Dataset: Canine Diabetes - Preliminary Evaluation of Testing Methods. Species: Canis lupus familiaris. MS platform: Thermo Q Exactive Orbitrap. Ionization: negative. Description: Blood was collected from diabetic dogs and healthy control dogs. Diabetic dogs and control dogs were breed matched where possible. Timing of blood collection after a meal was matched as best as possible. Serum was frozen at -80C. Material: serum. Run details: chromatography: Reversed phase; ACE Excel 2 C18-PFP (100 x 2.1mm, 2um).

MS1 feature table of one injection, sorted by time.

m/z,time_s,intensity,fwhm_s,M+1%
108.0204,3,4.5e5,1,-
126.0312,3,3.0e5,1,-
124.0271,3,2.1e5,1,-
124.0153,3,1.8e5,1,-
153.0531,3,1.1e5,1,-
120.0317,3,5.5e5,1,-
119.0364,3,4.3e5,1,-
121.0157,3,3.9e5,1,-
165.0411,3,2.8e5,1,-
203.9372,3,2.2e5,1,-
134.0474,3,2.2e5,1,-
90.0094,3,1.8e5,1,-
179.0568,3,1.6e5,2,-
188.0327,3,1.4e5,1,-
94.0044,3,1.4e5,1,-
187.0375,3,1.3e5,1,-
82.0406,3,1.3e5,1,-
126.9052,3,1.1e5,1,-
96.0200,3,1.1e5,1,-
215.0327,3,1.1e5,1,-
225.0622,3,7.7e4,1,-
123.9022,4,6.3e5,1,-
163.8976,4,5.3e5,1,-
134.8947,4,5.2e5,1,-
174.8871,4,5.1e5,1,-
119.9076,4,4.4e5,1,-
125.9000,4,4.2e5,1,-
830.5922,4,4.0e5,1,53
84.9508,4,3.7e5,1,-
135.9711,4,2.6e5,1,-
149.9945,4,2.5e5,1,-
141.9346,4,2.2e5,1,-
804.5758,4,1.8e5,1,-
880.6084,4,1.5e5,1,-
162.9825,4,9.6e4,1,-
115.9208,4,6.3e5,1,-
114.9339,4,6.2e5,1,-
146.9234,4,4.7e5,1,-
394.8907,4,4.3e5,1,-
118.9270,4,3.0e5,1,-
384.9354,4,2.7e5,1,-
99.9255,4,2.6e5,1,-
194.9242,4,2.0e5,1,-
129.9758,4,1.8e5,1,-
328.9039,4,1.8e5,1,-
252.9035,4,1.7e5,1,-
148.9188,4,1.5e5,1,-
114.9898,4,1.5e5,1,-
452.9229,4,1.5e5,1,-
262.9112,4,8.8e4,1,-
102.9334,4,8.6e4,1,-
386.8610,4,7.9e4,1,-
242.9434,4,6.3e5,2,-
326.9034,4,5.5e5,1,-
136.8630,4,4.3e5,1,-
109.9860,4,3.0e5,1,-
178.9777,4,2.9e5,1,-
102.9488,4,2.7e5,2,-
310.9312,4,2.6e5,1,-
188.9332,4,2.5e5,1,-
240.9109,4,2.3e5,1,-
189.9310,4,2.0e5,2,-
121.0296,4,1.9e5,1,-
308.8639,4,1.9e5,1,-
128.9597,4,1.7e5,1,-
177.9000,4,1.6e5,1,-
167.8713,4,1.5e5,1,-
378.9185,4,1.4e5,1,-
133.9103,4,1.3e5,1,-
143.9238,4,1.3e5,1,-
320.8878,4,1.2e5,1,-
139.8972,4,1.2e5,2,-
113.9808,4,1.2e5,2,-
137.0244,4,1.1e5,1,-
462.8787,4,1.1e5,1,-
150.9829,4,1.1e5,2,-
336.8589,4,1.0e5,1,-
472.8341,4,9.0e4,1,-
232.9146,4,8.8e4,7,-
213.0553,4,8.8e4,1,-
207.9311,4,8.4e4,1,-
169.8683,4,8.1e4,1,-
145.9418,4,8.1e4,2,-
264.9345,4,7.8e4,1,-
122.0362,4,6.5e5,1,-
109.0407,4,6.0e5,2,-
143.9390,4,5.4e5,1,-
125.0357,4,4.1e5,1,-
136.0517,4,3.6e5,1,-
107.0250,4,3.4e5,1,-
111.0200,4,3.4e5,1,-
108.0202,4,3.0e5,1,-
152.9785,4,2.8e5,5,-
148.0517,4,2.6e5,1,-
152.0466,4,2.6e5,1,-
123.0201,4,2.4e5,1,-
231.9316,4,2.3e5,2,11
124.0278,4,2.2e5,2,-
163.0627,4,2.2e5,1,-
164.9570,4,2.1e5,1,-
216.8536,4,1.7e5,1,-
164.0468,4,1.7e5,1,-
127.0514,4,1.6e5,1,-
116.0353,4,1.5e5,1,-
95.0248,4,1.5e5,1,-
150.0310,4,1.4e5,1,-
140.9862,4,1.3e5,3,-
97.0405,4,1.1e5,2,-
255.9162,4,1.0e5,1,-
154.9743,4,8.6e4,1,-
130.0146,4,4.8e5,4,-
114.0196,4,2.0e5,18,-
99.0197,4,1.4e5,6,-
155.9915,4,1.2e5,1,-
139.0150,4,1.0e5,1,-
102.0195,4,1.0e5,13,-
157.0254,4,8.5e4,2,-
188.9128,5,4.4e5,31,-
103.0034,5,3.0e5,7,-
199.9812,5,1.1e5,2,-
344.8798,5,9.4e4,12,-
254.8846,5,7.4e4,2,-
178.8840,5,1.9e5,18,-
185.9131,5,1.4e5,2,-
229.9157,5,7.8e4,4,13
161.0455,6,5.5e5,6,7
164.8360,6,2.2e5,11,-
195.8109,6,1.5e5,9,-
101.0243,6,8.0e4,21,-
207.0509,6,4.5e5,6,9
197.8079,6,1.8e5,9,-
199.8049,6,1.1e5,8,-
92.0067,8,1.1e5,5,-
92.0250,9,5.3e5,11,6
132.0302,9,2.5e5,14,-
88.9649,9,1.4e5,2,-
138.0309,10,1.5e5,10,-
72.9925,10,5.2e5,33,-
89.0754,11,9.6e4,2,-
100.9879,11,7.6e4,5,-
103.0146,12,1.7e5,34,-
255.8220,12,7.8e4,31,-
92.0066,13,1.4e5,5,-
198.9363,14,1.8e5,33,-
88.9651,15,1.5e5,5,-
92.0066,16,1.5e5,7,-
89.0754,18,7.9e4,2,-
257.8191,18,7.9e4,31,-
100.9879,19,8.5e4,6,-
88.9652,19,1.6e5,12,-
100.9879,20,8.1e4,1,-
112.9990,20,2.6e5,32,-
178.9834,22,1.9e5,29,3
89.0752,22,1.2e5,2,-
88.8990,23,9.1e4,2,-
148.9546,23,8.8e4,33,-
92.0067,23,1.6e5,9,-
75.0082,24,1.2e5,34,-
150.9628,24,8.3e4,33,-
89.0751,24,8.8e4,2,-
93.0075,24,7.5e4,32,-
88.8992,25,1.1e5,2,-
186.9648,26,1.8e5,32,-
87.0084,26,2.9e5,33,-
92.0250,26,1.1e5,3,-
127.0150,26,8.1e4,35,-
134.9939,27,1.7e5,31,-
118.9986,27,5.8e5,32,-
100.9879,27,9.2e4,1,-
96.9598,27,1.3e5,2,-
196.9206,28,8.8e4,32,-
117.9863,28,1.5e5,32,-
92.0251,29,8.8e4,9,-
100.9879,29,8.5e4,1,-
89.0097,30,1.8e5,22,-
96.9598,30,1.2e5,5,-
100.9879,31,8.8e4,2,-
96.9693,31,4.5e5,33,-
133.0143,31,1.4e5,30,-
100.9879,32,8.2e4,1,-
222.9357,33,1.2e5,32,-
232.9027,34,3.8e5,32,-
232.9744,34,1.2e5,29,-
195.8109,34,1.4e5,5,-
322.8979,34,2.2e5,32,-
197.8079,34,1.6e5,5,-
298.9167,35,2.7e5,25,-
96.9598,35,1.2e5,3,-
204.9795,35,1.0e5,26,-
89.0238,35,1.3e5,34,-
89.0750,35,9.5e4,2,-
256.9551,35,1.6e5,5,9
88.8991,35,8.5e4,3,-
164.9272,36,4.3e5,3,-
290.9480,36,3.7e5,3,19
216.9298,36,2.3e5,4,-
288.9363,36,1.4e5,2,16
89.0109,36,1.3e5,4,-
302.8984,36,1.3e5,2,-
208.9169,36,1.1e5,4,-
176.8255,36,8.4e4,2,-
240.8968,36,8.0e4,3,-
168.8362,36,6.4e5,2,-
146.9612,36,6.2e5,3,3
172.9404,36,5.2e5,3,-
304.9140,36,2.9e5,2,-
92.0067,36,1.6e5,11,-
130.9837,36,1.1e5,3,-
148.9495,36,8.8e4,3,-
346.8881,36,7.6e4,2,-
166.9243,36,1.5e5,3,-
88.9664,36,1.4e5,1,-
178.9490,36,1.0e5,3,-
418.9033,37,3.0e5,3,10
284.9175,37,1.7e5,2,-
132.8679,37,1.7e5,3,-
134.8654,37,1.6e5,3,-
136.8721,37,1.1e5,1,-
178.8651,37,1.1e5,1,-
180.8620,37,1.0e5,1,-
330.9248,37,9.2e4,2,-
372.9011,37,9.0e4,2,-
328.9078,37,7.8e4,3,-
240.9279,37,5.4e5,2,4
146.9467,37,3.1e5,1,-
150.9828,37,2.2e5,7,-
164.9569,37,1.5e5,1,-
224.9505,37,1.4e5,2,-
440.8858,37,1.3e5,1,-
148.9438,37,1.1e5,1,-
286.9341,37,1.1e5,2,-
530.8800,37,1.1e5,1,-
204.9570,37,1.0e5,5,-
352.9055,37,1.0e5,1,-
232.9147,37,8.9e4,2,-
310.9312,37,6.0e5,1,5
228.9600,37,5.9e5,4,6
84.9902,37,5.7e5,3,-
308.9154,37,3.8e5,1,-
226.9660,37,3.0e5,2,15
376.9031,37,2.4e5,1,-
236.9160,37,1.2e5,1,-
123.9020,37,1.1e5,1,-
430.9287,37,8.9e4,2,-
125.8998,37,8.5e4,1,-
222.9470,37,8.0e4,33,-
138.9648,37,8.0e4,1,-
172.9703,37,7.9e4,2,-
378.9183,37,5.7e5,2,8
358.9223,37,5.7e5,2,7
334.9245,37,5.3e5,2,9
268.9526,37,4.8e5,2,6
514.8942,37,3.0e5,2,10
128.9805,37,2.7e5,2,-
362.9404,37,2.4e5,2,19
294.9533,37,2.1e5,1,17
178.9573,37,1.9e5,2,-
582.8861,37,1.9e5,2,-
444.8911,37,1.8e5,1,-
340.9367,37,1.6e5,1,-
304.9030,37,1.3e5,1,-
244.9287,37,9.5e4,1,-
394.8909,37,8.6e4,2,-
536.8964,38,6.0e5,1,14
114.9361,38,2.8e5,1,-
446.8753,38,2.1e5,2,-
292.9509,38,1.5e5,3,-
514.8611,38,1.3e5,2,38
718.8504,38,1.3e5,1,-
490.8657,38,1.2e5,2,-
378.8882,38,1.0e5,2,-
184.9702,38,9.2e4,2,-
760.8539,38,9.1e4,1,-
336.9413,38,8.9e4,1,-
140.9806,38,8.3e4,3,-
648.8754,38,6.2e5,1,12
380.9041,38,4.7e5,3,7
448.8909,38,3.7e5,3,10
516.8780,38,3.1e5,2,29
584.8659,38,2.7e5,2,35
720.8429,38,2.3e5,2,-
788.8301,38,2.0e5,2,-
620.8771,38,1.4e5,2,-
116.9344,38,1.3e5,1,-
789.8444,38,1.2e5,2,-
756.8539,38,1.1e5,2,45
619.8678,38,1.0e5,2,-
854.8179,38,9.9e4,1,-
558.8827,38,8.2e4,2,-
618.8614,38,7.7e4,1,-
654.8695,38,6.2e5,2,39
722.8569,38,5.0e5,2,65
790.8449,38,4.6e5,2,53
858.8321,38,3.2e5,2,67
206.9726,38,3.1e5,8,-
402.9113,38,2.7e5,3,-
652.8543,38,2.4e5,2,47
621.8839,38,1.4e5,2,-
688.8657,38,1.3e5,2,-
755.8530,38,1.1e5,2,57
721.8561,38,1.1e5,2,-
782.8363,38,1.0e5,1,-
823.8407,38,1.0e5,2,-
824.8389,38,1.0e5,1,-
924.8083,38,9.5e4,2,-
686.8545,38,8.3e4,2,-
994.8068,38,7.8e4,2,67
155.9915,38,7.7e4,3,-
926.8204,38,2.7e5,2,64
689.8723,38,2.4e5,2,-
757.8588,38,2.2e5,2,-
856.8197,38,1.6e5,2,-
925.8206,38,9.5e4,2,-
687.8611,38,9.2e4,2,-
891.8292,38,7.5e4,2,-
793.3615,38,3.0e5,2,13
658.8919,38,1.5e5,2,-
657.3875,38,1.4e5,2,-
857.8335,38,1.0e5,2,-
690.3734,38,8.9e4,2,-
962.8283,39,4.3e5,2,21
759.3675,39,3.0e5,2,47
732.8613,39,2.4e5,2,-
861.3498,39,2.3e5,2,111
963.3292,39,1.5e5,2,59
893.8332,39,1.4e5,2,-
724.3670,39,9.3e4,2,-
860.3418,39,9.2e4,1,-
383.9243,39,8.6e4,2,-
758.3599,39,8.5e4,1,-
792.3545,39,8.3e4,2,-
630.8813,39,7.9e4,2,-
894.8415,39,6.0e5,2,13
766.8537,39,3.1e5,2,-
827.3553,39,3.0e5,2,-
800.8468,39,2.9e5,1,53
996.8217,39,2.9e5,2,17
725.3739,39,2.8e5,2,-
691.3807,39,2.2e5,2,53
895.3426,39,2.1e5,2,-
929.3369,39,2.1e5,1,88
825.8470,39,1.7e5,2,-
970.8151,39,1.1e5,2,-
937.3217,39,7.4e4,1,-
834.8413,39,2.6e5,2,26
808.8344,39,2.6e5,2,-
698.8663,39,2.3e5,2,-
868.8356,39,2.2e5,1,-
622.8914,39,1.9e5,2,-
902.8284,39,1.9e5,2,-
936.8227,39,1.7e5,1,13
944.8087,39,1.2e5,1,-
664.8756,39,1.2e5,2,-
835.3419,39,9.3e4,2,73
602.8462,39,8.6e4,2,-
332.9217,39,6.5e5,2,-
400.9092,39,6.5e5,2,8
526.8659,39,6.3e5,1,-
604.8715,39,5.9e5,2,-
594.8523,39,5.7e5,1,8
672.8597,39,5.3e5,2,10
662.8401,39,5.0e5,1,-
730.8284,39,4.5e5,1,-
264.9343,39,4.2e5,2,-
798.8162,39,3.9e5,1,-
740.8469,39,3.7e5,2,20
866.8034,39,3.6e5,1,-
934.7917,39,3.0e5,1,26
795.8363,39,2.7e5,1,-
727.8487,39,2.7e5,1,-
829.8307,39,2.1e5,1,37
693.8558,39,2.0e5,1,-
863.8251,39,2.0e5,1,-
876.8225,39,1.9e5,1,-
897.8180,39,1.7e5,1,-
625.8698,39,1.5e5,1,-
931.8113,39,1.4e5,1,-
965.8039,39,1.0e5,1,-
451.9118,39,9.0e4,2,-
208.9373,39,8.9e4,1,-
606.8727,39,8.0e4,2,-
733.3620,39,7.5e4,1,95
456.8635,39,7.4e4,1,-
761.8442,39,3.7e5,1,-
128.9597,39,3.3e5,2,-
232.9349,39,2.7e5,1,-
659.8612,39,1.4e5,1,-
98.9556,39,1.1e5,1,-
769.8326,39,8.6e4,1,-
850.8190,40,4.7e5,1,-
304.9035,40,4.3e5,1,-
918.8087,40,2.4e5,1,-
312.8761,40,2.1e5,1,-
113.9808,40,1.5e5,3,-
146.9467,40,4.5e5,1,-
244.8881,40,3.0e5,1,-
236.9159,40,2.9e5,1,-
584.8198,40,1.9e5,1,-
154.9188,40,1.8e5,1,-
426.8303,40,4.6e5,1,-
